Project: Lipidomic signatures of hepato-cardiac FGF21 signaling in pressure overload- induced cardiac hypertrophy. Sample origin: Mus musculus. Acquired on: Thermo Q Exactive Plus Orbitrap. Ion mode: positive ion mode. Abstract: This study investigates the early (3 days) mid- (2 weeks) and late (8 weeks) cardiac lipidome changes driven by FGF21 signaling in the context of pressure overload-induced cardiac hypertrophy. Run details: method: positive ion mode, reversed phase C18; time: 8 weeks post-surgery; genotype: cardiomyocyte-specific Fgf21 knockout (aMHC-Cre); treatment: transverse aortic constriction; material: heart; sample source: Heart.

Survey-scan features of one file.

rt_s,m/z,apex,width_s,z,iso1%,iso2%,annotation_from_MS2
434,742.5402,2.3e7,10,1,42,10,
434,228.1707,1.0e7,61,-,-,-,
434,804.5908,3.1e6,12,1,53,-,
434,221.1762,2.1e6,55,-,-,-,C12H21N4+
434,259.1805,1.2e6,61,-,-,-,
436,774.5444,2.4e8,12,1,51,13,C45H77NO7P+
436,810.6017,7.7e6,25,1,51,17,PC 38:4; C46H84NO8P [M+H]+
436,889.6444,3.0e6,12,1,58,-,
436,804.5556,1.4e6,11,-,-,-,
436,633.5252,1.3e6,10,-,-,-,
436,292.2998,1.2e6,8,-,-,-,
438,264.2182,2.3e6,63,-,-,-,
438,214.1551,1.8e6,53,-,-,-,
438,796.5267,1.7e6,15,1,52,-,C45H76NNaO7P+
438,208.1334,1.3e6,63,-,-,-,
440,822.6021,4.2e6,13,1,55,-,
440,209.1286,1.5e6,117,-,-,-,
444,190.1341,2.2e6,55,-,-,-,
446,750.5451,9.1e6,9,1,46,-,
448,742.5760,1.8e7,13,1,45,11,
448,768.5915,1.1e7,17,1,44,12,PC O-36:4; C44H82NO7P [M+H]+
448,194.1654,6.8e6,80,-,-,-,C11H20N3+
448,250.2025,2.1e6,63,-,-,-,
448,186.1239,1.3e6,44,-,-,-,
449,766.5398,9.7e6,17,1,46,-,C43H77NO8P+
449,196.1447,2.0e6,29,-,-,-,
449,257.2052,1.2e6,65,-,-,-,
449,177.1237,1.2e6,61,-,-,-,
451,199.1524,1.3e6,21,-,-,-,
453,772.5865,2.5e7,12,1,47,11,C43H83NO8P+
453,794.6073,1.8e7,10,1,51,13,
453,804.5914,5.6e6,10,1,48,-,C47H83NO7P+
453,776.5612,2.8e6,10,1,49,-,
453,800.5601,1.6e6,8,-,-,-,
455,856.5819,2.4e6,24,1,47,-,C48H84NO8P [M+Na]+
457,724.5292,7.3e7,10,1,41,9,
457,810.6027,1.8e7,10,1,48,11,PC 38:4; C46H84NO8P [M+H]+
457,798.6026,1.7e6,15,1,55,-,C45H85NO8P+
457,820.6249,1.6e6,8,-,-,-,PC O-40:6; C48H86NO7P [M+H]+
459,184.0734,3.5e7,14,1,5,-,
461,834.5962,2.1e9,12,1,49,10,
461,208.7741,1.4e6,8,-,-,-,
463,731.6077,6.3e7,10,1,42,10,
463,744.5911,8.9e6,16,1,39,11,
465,754.5387,6.1e6,8,1,45,-,PE 37:4; C42H76NO8P [M+H]+
467,750.5442,5.9e7,12,1,47,11,
467,860.6157,1.0e7,12,1,54,16,
467,768.5556,1.3e6,12,1,54,-,
469,790.7738,7.2e6,12,1,65,24,
469,762.5440,5.9e6,10,1,45,12,C44H77NO7P+
469,1484.1059,1.4e6,8,1,106,-,
471,734.5708,3.2e8,12,1,45,11,
471,1468.1324,4.0e6,10,1,85,45,
471,789.7680,3.9e6,12,-,-,-,
471,792.5907,2.3e6,16,-,-,-,
471,235.1916,1.9e6,16,-,-,-,
471,780.5550,1.5e6,10,-,-,-,
471,788.7619,1.1e6,10,-,-,-,
473,770.6068,3.1e6,13,1,40,-,
473,756.5509,1.3e6,16,-,-,-,
473,806.6066,1.0e6,12,-,-,-,
477,776.5593,1.1e7,11,1,46,12,
479,250.2024,1.7e6,31,-,-,-,
479,1494.1481,1.3e6,13,1,81,37,
479,294.2174,1.0e6,29,-,-,-,
481,700.5289,1.8e7,11,1,42,9,
481,782.5678,2.4e6,17,1,45,-,C42H82NNaO8P+
482,1460.1063,1.1e6,8,1,84,-,
484,757.6251,1.9e7,15,1,42,9,SM 38:2;O2; C43H85N2O6P [M+H]+
484,730.5397,2.0e6,12,1,49,-,
486,760.5830,6.6e8,14,1,44,11,PC 34:1; C42H82NO8P [M+H]+
486,752.5614,3.2e6,10,1,41,-,
486,798.6006,1.2e6,16,1,51,-,
486,820.5867,1.2e6,10,1,50,-,
488,762.5451,2.0e7,10,1,46,13,
488,783.6380,1.7e6,14,1,48,-,C45H87N2O6P [M+H]+
490,520.5093,1.6e6,10,-,-,-,Cer 34:1;O2; C34H67NO3 [M+H-H2O]+
492,304.2997,2.2e6,8,-,-,-,
492,768.5546,1.5e6,12,1,47,-,
494,726.5445,7.1e6,16,1,52,13,
496,810.5991,1.2e9,14,1,52,15,PC 38:4; C46H84NO8P [M+H]+
498,792.5545,8.9e8,12,1,50,13,PE 40:6; C45H78NO8P [M+H]+
498,184.0735,3.2e7,22,-,-,-,
498,907.6545,1.0e7,14,1,54,16,
498,651.5355,9.4e6,12,1,46,13,
502,818.5691,9.9e6,10,1,47,-,
504,836.6158,1.5e8,12,1,52,14,
506,809.6560,1.1e6,10,-,-,-,
506,738.5446,1.1e6,12,-,-,-,
508,692.5236,1.5e6,10,-,-,-,
508,832.5838,1.1e6,14,1,41,-,
510,750.5448,6.1e6,15,1,47,-,
510,848.6170,5.0e6,15,1,53,15,C49H87NO8P+
510,235.1917,2.3e6,16,-,-,-,
514,733.6232,2.2e6,13,1,48,-,SM 36:0;O2; C41H85N2O6P [M+H]+
514,605.5510,2.1e6,13,1,42,-,C39H74O5 [M+H-H2O]+
517,818.6064,2.2e7,13,1,55,14,PC O-40:7; C48H84NO7P [M+H]+
517,794.6074,1.8e6,11,1,47,-,C46H85NO7P+
519,786.5984,5.6e8,12,1,43,12,PC 36:2; C44H84NO8P [M+H]+
519,718.5395,1.2e7,15,1,44,9,PE 34:1; C39H76NO8P [M+H]+
519,808.5830,2.7e6,15,1,51,-,
523,813.6212,4.2e6,19,1,23,-,
527,778.5549,9.3e7,9,1,53,13,
527,663.4552,4.5e7,9,1,43,10,
527,722.5286,2.6e7,9,1,41,11,
527,790.5544,7.5e6,9,1,45,-,
527,680.4812,4.8e6,9,1,46,-,
527,804.5694,4.8e6,9,1,51,-,
527,850.6092,3.9e6,8,1,65,-,
527,738.5443,3.3e6,9,1,53,-,
527,791.5852,3.2e6,9,1,51,-,
527,863.6066,2.7e6,9,1,45,-,
527,836.5965,2.6e6,11,1,56,-,
527,853.6022,2.1e6,9,1,58,-,
527,864.6275,1.9e6,9,1,70,-,
527,818.5869,1.7e6,9,1,61,-,
527,808.5644,1.6e6,8,-,-,-,
527,877.6231,1.5e6,9,-,-,-,
527,839.5868,1.4e6,7,-,-,-,
527,873.6282,1.4e6,7,1,56,-,
527,822.5801,1.3e6,8,-,-,-,
527,906.6378,1.3e6,9,-,-,-,
527,327.0780,1.3e6,9,-,-,-,
527,862.6115,1.1e6,7,-,-,-,
527,846.5806,1.1e6,7,-,-,-,
527,887.6439,1.0e6,8,-,-,-,
529,235.1917,2.5e6,25,-,-,-,
529,867.6170,1.8e6,9,-,-,-,
533,768.5536,4.2e8,11,1,45,12,
533,848.6174,7.0e7,11,1,51,13,C49H87NO8P+
533,883.6546,1.0e7,13,1,51,13,
533,627.5357,5.7e6,9,1,53,-,
533,341.3050,1.1e6,9,-,-,-,
535,745.6236,2.4e7,11,1,46,10,SM 37:1;O2; C42H85N2O6P [M+H]+
535,764.5612,1.7e6,11,1,49,-,
537,771.6388,2.2e6,11,1,55,-,
538,794.5704,3.3e7,12,1,49,13,
538,718.5758,6.0e6,15,1,46,-,PC O-32:1; C40H80NO7P [M+H]+
538,790.5367,1.5e6,19,1,45,-,
540,909.6704,1.1e6,10,1,48,-,
542,748.5863,3.6e6,17,1,42,-,PC 33:0; C41H82NO8P [M+H]+
544,235.1917,2.5e6,13,-,-,-,
546,806.5706,3.2e6,17,1,55,16,
546,634.5414,2.2e6,9,-,-,-,
548,820.6227,3.7e6,17,1,47,-,PC O-40:6; C48H86NO7P [M+H]+
552,862.6329,3.1e6,15,1,54,17,PC 42:6; C50H88NO8P [M+H]+
555,744.5558,7.4e7,12,1,45,11,C41H79NO8P+
555,744.5906,2.3e7,14,1,43,11,
555,859.6546,2.7e6,12,1,55,-,
557,836.6173,3.0e7,13,1,54,15,
557,774.6028,1.2e7,19,1,45,-,
557,603.5353,1.4e6,10,-,-,-,
559,812.6173,4.2e7,15,1,48,13,PC 38:3; C46H86NO8P [M+H]+
559,771.6395,8.0e6,13,1,50,11,SM 39:2;O2; C44H87N2O6P [M+H]+
559,184.0736,3.7e6,15,-,-,-,
559,770.5724,1.4e6,13,1,52,-,
561,776.5595,2.9e8,11,1,52,13,
561,752.5602,6.9e6,13,1,44,-,
561,294.3154,1.8e6,11,-,-,-,
561,635.5405,1.7e6,11,1,47,-,
561,385.2738,1.5e6,11,-,-,-,
561,392.2925,1.3e6,11,-,-,-,
561,508.2829,1.0e6,9,-,-,-,
563,720.5914,1.0e7,15,1,40,10,PC O-32:0; C40H82NO7P [M+H]+
563,794.6063,4.5e6,13,1,52,-,PC O-38:5; C46H84NO7P [M+H]+
563,891.6599,4.0e6,13,1,58,-,
563,235.1917,2.4e6,17,-,-,-,
563,782.5704,1.2e6,13,-,-,-,
565,802.5756,7.2e6,11,1,49,12,C47H81NO7P+
565,534.5254,3.4e6,9,1,38,-,Cer 35:1;O2; C35H69NO3 [M+H-H2O]+
565,552.5358,2.7e6,9,-,-,-,Cer 35:1;O2; C35H69NO3 [M+H]+
565,264.2182,2.4e6,149,-,-,-,
565,798.5416,1.7e6,21,1,50,-,
569,806.5707,2.1e7,11,1,49,12,
572,824.6176,1.4e7,15,1,51,13,C47H87NO8P+
572,746.6072,6.9e6,21,1,47,11,
580,658.5414,1.2e6,7,-,-,-,
582,850.6336,1.7e6,15,1,55,-,C49H89NO8P+
589,778.5760,3.5e6,13,1,51,-,
591,235.1918,2.6e6,34,-,-,-,
591,770.6066,1.1e6,21,-,-,-,
595,794.5707,1.9e7,11,1,50,13,
595,796.6226,1.1e6,21,1,48,-,
597,702.5444,7.6e6,13,1,43,-,
599,770.5707,7.0e6,11,1,44,14,C43H81NO8P+
601,800.6175,7.2e6,17,1,50,13,C45H87NO8P+
606,752.5605,4.1e7,11,1,46,12,
606,867.6601,1.7e6,13,1,56,-,
606,774.5419,1.7e6,13,1,47,-,
608,838.6334,7.5e6,13,1,57,14,
612,778.5756,2.0e7,13,1,51,13,
612,862.6334,6.6e6,13,1,52,16,PC 42:6; C50H88NO8P [M+H]+
612,782.5706,5.3e6,11,1,48,-,
614,759.6389,6.5e7,13,1,46,11,SM 38:1;O2; C43H87N2O6P [M+H]+
614,785.6542,2.8e6,13,1,50,-,SM 40:2;O2; C45H89N2O6P [M+H]+
616,781.6204,1.7e6,17,1,49,-,C43H87N2NaO6P+
617,772.6228,1.2e6,22,1,52,-,
623,235.1918,2.6e6,24,-,-,-,
625,762.6022,2.4e7,17,1,48,11,PC 34:0; C42H84NO8P [M+H]+
636,811.6696,2.2e7,13,1,50,14,SM 42:3;O2; C47H91N2O6P [M+H]+
